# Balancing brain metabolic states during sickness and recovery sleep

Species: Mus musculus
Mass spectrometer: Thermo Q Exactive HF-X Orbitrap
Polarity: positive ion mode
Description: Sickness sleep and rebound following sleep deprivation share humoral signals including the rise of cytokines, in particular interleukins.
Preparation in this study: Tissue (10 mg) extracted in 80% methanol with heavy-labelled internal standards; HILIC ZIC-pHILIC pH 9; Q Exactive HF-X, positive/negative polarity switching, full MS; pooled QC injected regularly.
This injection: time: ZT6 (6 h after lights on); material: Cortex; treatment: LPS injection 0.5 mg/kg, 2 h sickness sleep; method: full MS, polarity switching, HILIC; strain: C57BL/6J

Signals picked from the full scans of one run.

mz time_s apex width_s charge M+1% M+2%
310.1774 178 2.5e6 4 - - -
176.0376 178 2.2e6 4 - - -
167.0927 178 1.7e6 6 - - -
400.3417 178 1.7e6 6 - - -
361.0440 178 1.7e6 4 - - -
184.1695 178 1.6e6 4 - - -
242.2840 178 1.6e6 6 - - -
378.0708 178 1.5e6 4 - - -
219.1343 178 1.4e6 6 - - -
188.0930 178 1.4e6 11 - - -
370.2949 178 1.3e6 3 - - -
148.0869 178 1.3e6 10 - - -
228.1232 178 1.2e6 4 - - -
142.1226 178 1.0e6 6 - - -
398.3261 178 9.7e5 4 - - -
84.0444 178 9.2e5 4 - - -
454.2926 178 9.0e5 6 - - -
135.0665 178 8.0e5 7 - - -
119.0604 178 7.8e5 4 - - -
544.3390 178 7.7e5 4 - - -
238.9968 178 7.1e5 3 - - -
100.0869 178 7.1e5 8 - - -
231.1238 178 6.8e5 8 - - -
147.0660 178 6.1e5 8 - - -
244.2270 178 5.6e5 7 - - -
81.0698 178 5.2e5 7 - - -
272.1499 178 4.8e5 6 - - -
371.3263 178 4.7e5 6 - - -
200.1647 178 4.7e5 11 - - -
419.3157 178 4.6e5 7 - - -
142.0863 178 4.3e5 25 - - -
118.0651 178 4.0e5 12 - - -
127.0502 179 5.4e6 7 - - -
298.0964 179 3.9e6 3 - - -
271.0743 179 3.5e6 3 - - -
134.0270 179 2.8e6 4 - - -
296.0987 179 2.7e6 3 - - -
170.1174 179 2.4e6 3 - - -
147.0763 179 1.7e6 6 - - -
138.0661 179 1.5e6 10 - - -
